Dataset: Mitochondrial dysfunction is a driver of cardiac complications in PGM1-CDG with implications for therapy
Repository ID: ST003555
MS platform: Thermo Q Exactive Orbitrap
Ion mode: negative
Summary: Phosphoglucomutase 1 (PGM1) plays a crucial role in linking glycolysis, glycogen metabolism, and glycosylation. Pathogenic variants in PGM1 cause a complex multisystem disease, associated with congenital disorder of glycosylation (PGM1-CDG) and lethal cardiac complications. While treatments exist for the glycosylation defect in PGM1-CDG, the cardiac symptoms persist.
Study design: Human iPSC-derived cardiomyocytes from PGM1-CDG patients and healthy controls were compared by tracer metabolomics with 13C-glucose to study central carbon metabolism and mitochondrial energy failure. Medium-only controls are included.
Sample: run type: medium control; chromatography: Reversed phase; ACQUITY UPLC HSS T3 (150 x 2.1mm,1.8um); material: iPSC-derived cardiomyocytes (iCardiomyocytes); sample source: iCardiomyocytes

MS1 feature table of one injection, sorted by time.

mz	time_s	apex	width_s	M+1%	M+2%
160.893	632	1.8e6	211	-	-
213.038	632	1.8e6	46	-	-
156.895	632	1.5e6	194	-	-
204.904	632	1.3e6	141	-	-
174.114	632	1.3e6	281	-	-
164.896	632	1.1e6	178	-	-
161.894	632	9.8e5	178	-	-
176.909	632	9.2e5	241	-	-
136.040	632	9.0e5	286	-	-
179.056	632	8.7e5	148	-	-
198.905	632	8.4e5	129	-	-
201.904	632	8.0e5	142	-	-
202.903	632	7.9e5	154	-	-
232.979	632	7.5e5	232	-	-
174.908	632	6.5e5	228	-	-
200.904	632	4.7e5	126	-	-
201.958	632	4.7e5	184	-	-
186.046	632	4.3e5	35	-	-
178.911	632	3.9e5	197	-	-
171.103	632	3.8e5	173	-	-
228.070	632	3.7e5	193	-	-
357.238	632	3.7e5	43	-	-
132.924	633	4.4e6	138	-	-
162.894	633	2.4e6	254	-	-
159.894	633	1.4e6	234	-	-
150.056	633	9.4e5	282	-	-
118.030	633	8.3e5	431	-	-
168.067	633	6.5e5	234	-	-
206.906	633	5.1e5	118	-	-
174.934	633	3.7e5	168	-	-
130.051	634	4.7e5	198	-	-
155.002	639	1.1e7	4	-	-
99.926	639	2.8e6	46	-	-
158.893	640	7.7e5	8	-	-
96.970	642	1.4e7	9	-	-
155.002	642	1.1e7	6	-	-
141.014	642	3.6e5	49	-	-
130.944	645	1.3e7	4	-	-
251.015	647	1.2e6	79	-	-
130.944	648	1.3e7	5	-	-
158.893	648	7.2e5	3	-	-
169.012	651	1.1e7	70	-	-
155.002	651	1.0e7	14	-	-
182.997	651	8.9e5	63	-	-
158.893	651	7.0e5	5	-	-
96.970	653	1.2e7	57	-	-
295.042	654	3.1e6	17	11	9
130.944	656	1.3e7	2	-	-
100.934	656	6.4e6	8	-	-
119.035	656	5.4e6	22	-	-
158.893	657	6.8e5	3	-	-
170.015	657	5.9e5	66	-	-
130.944	658	1.2e7	3	-	-
332.199	658	4.6e5	70	-	-
100.934	659	6.9e6	14	-	-
197.007	659	4.4e6	53	-	-
279.009	660	4.4e5	50	-	-
246.134	662	5.1e5	115	-	-
158.893	664	6.5e5	7	-	-
155.002	669	9.1e6	9	-	-
390.231	672	7.2e5	72	-	-
158.893	673	6.7e5	20	-	-
130.944	674	1.4e7	5	-	-
100.934	674	6.7e6	8	-	-
155.002	674	9.3e6	2	-	-
353.161	677	7.0e5	158	18	-
155.002	678	9.4e6	16	-	-
101.024	685	1.0e7	70	-	-
100.934	686	7.1e6	15	-	-
87.045	687	1.2e7	5	-	-
173.957	689	4.0e5	229	-	-
204.088	690	2.1e6	35	-	-
119.035	692	5.3e6	25	-	-
86.061	695	3.7e5	141	-	-
155.002	696	8.9e6	3	-	-
172.958	696	3.7e6	246	-	-
100.934	697	7.3e6	9	-	-
234.134	697	2.2e6	140	12	-
131.944	697	1.8e6	494	-	-
133.051	697	1.3e6	91	-	-
166.087	697	4.3e5	106	-	-
170.911	698	5.1e5	342	-	-
153.019	701	7.9e5	37	-	-
99.926	702	3.0e6	170	-	-
116.921	703	4.0e6	35	-	-
100.934	705	7.2e6	9	-	-
156.067	707	2.0e6	45	-	-
155.002	710	8.7e6	4	-	-
184.061	712	6.4e5	33	-	-
155.002	714	8.5e6	8	-	-
130.944	715	1.3e7	9	-	-
216.160	715	3.7e5	138	-	-
200.166	717	1.7e6	100	-	-
211.022	717	6.3e5	52	-	-
103.040	719	1.2e7	3	-	-
100.934	719	6.0e6	6	-	-
116.035	719	5.3e5	209	-	-
103.040	721	1.0e7	2	-	-
233.103	723	5.5e5	71	-	-
100.934	724	6.3e6	4	-	-
103.040	725	1.0e7	3	-	-
130.944	727	1.4e7	11	-	-
103.040	727	1.0e7	6	-	-
352.157	729	5.6e6	173	6	-
155.002	731	8.7e6	12	-	-
147.030	731	4.2e5	21	-	-
100.934	732	7.2e6	8	-	-
103.040	734	8.7e6	118	-	-
114.092	736	3.7e6	61	-	-
145.051	736	1.9e6	63	-	-
171.066	736	1.5e6	42	8	-
167.020	736	4.1e5	87	-	-
218.140	736	1.1e7	194	11	-
155.002	736	8.8e6	6	-	-
218.103	736	6.5e6	23	9	-
132.923	736	5.2e6	147	-	-
172.098	736	4.8e6	151	8	-
116.921	736	4.7e6	28	-	-
117.056	736	4.5e6	75	-	-
113.926	736	2.0e6	494	-	-
141.056	736	1.1e6	48	-	-
227.041	736	8.8e5	107	-	-
158.893	736	6.7e5	92	-	-
230.176	736	6.4e5	246	-	-
147.030	736	5.0e5	4	-	-
188.093	739	1.2e6	56	10	-
155.002	741	7.6e6	3	-	-
99.045	741	3.8e6	33	-	-
202.072	741	7.5e5	49	-	-
119.035	742	5.1e6	14	-	-
187.061	742	7.1e5	101	-	-
159.122	742	5.1e5	239	-	-
183.027	743	3.8e6	59	-	-
265.030	743	3.9e5	28	-	-
100.934	744	6.6e6	24	-	-
102.028	744	1.7e6	30	-	-
147.066	750	2.9e6	61	7	-
130.944	751	1.3e7	10	-	-
119.035	755	4.8e6	30	-	-
147.030	758	7.2e5	21	-	-
130.944	758	1.2e7	4	-	-
130.944	762	1.2e7	2	-	-
155.002	764	8.0e6	19	-	-
189.077	764	7.5e5	61	-	-
113.024	764	6.8e5	229	-	-
173.909	765	5.4e5	274	-	-
181.072	765	4.2e5	219	-	-
155.002	768	8.1e6	7	-	-
94.981	768	3.0e6	271	-	-
108.996	768	1.6e6	183	-	-
157.051	768	4.8e5	83	-	-
101.024	770	1.2e7	2	-	-
130.944	776	1.3e7	9	-	-
87.009	776	1.0e7	10	-	-
155.002	776	8.0e6	29	-	-
100.934	776	6.4e6	182	-	-
158.119	776	6.3e6	189	-	-
169.048	776	4.9e6	46	-	-
154.087	776	4.6e6	68	8	-
129.056	776	2.9e6	49	6	-
169.017	776	1.5e6	268	-	-
144.067	776	1.4e6	36	-	-
186.077	776	6.7e5	133	-	-
246.171	776	6.2e5	39	-	-
153.056	776	3.9e5	32	-	-
159.066	781	7.4e5	115	-	-
158.893	782	4.5e5	3	-	-
119.035	783	4.8e6	13	-	-
130.944	784	1.2e7	2	-	-
158.082	784	2.4e6	27	-	-
103.004	785	1.9e6	21	-	-
183.033	786	4.1e5	40	-	-
112.986	789	7.8e6	10	-	-
117.019	791	1.0e7	6	-	-
112.986	792	1.2e7	10	-	-
214.108	792	3.8e5	237	-	-
158.893	793	4.4e5	5	-	-
181.009	794	5.8e5	105	-	-
130.944	795	1.2e7	13	-	-
127.040	795	1.3e6	57	7	-
158.893	796	5.5e5	2	-	-
153.056	796	3.7e5	5	-	-
117.019	796	1.2e7	3	-	-
147.030	796	4.2e6	12	-	-
145.087	796	2.8e6	16	-	-
133.014	798	7.9e6	12	-	-
119.035	799	4.0e6	8	-	-
115.040	801	5.6e6	22	-	-
119.035	801	4.2e6	3	-	-
133.014	802	1.2e7	3	-	-
158.893	802	4.8e5	3	-	-
133.014	804	1.2e7	3	-	-
119.035	805	4.4e6	14	-	-
199.022	805	5.0e5	20	-	-
130.944	806	1.1e7	3	-	-
115.040	806	8.0e6	6	-	-
115.040	809	9.6e6	2	-	-
87.009	809	8.5e6	12	-	-
147.030	809	8.1e6	11	-	-
182.082	810	3.9e5	175	-	-
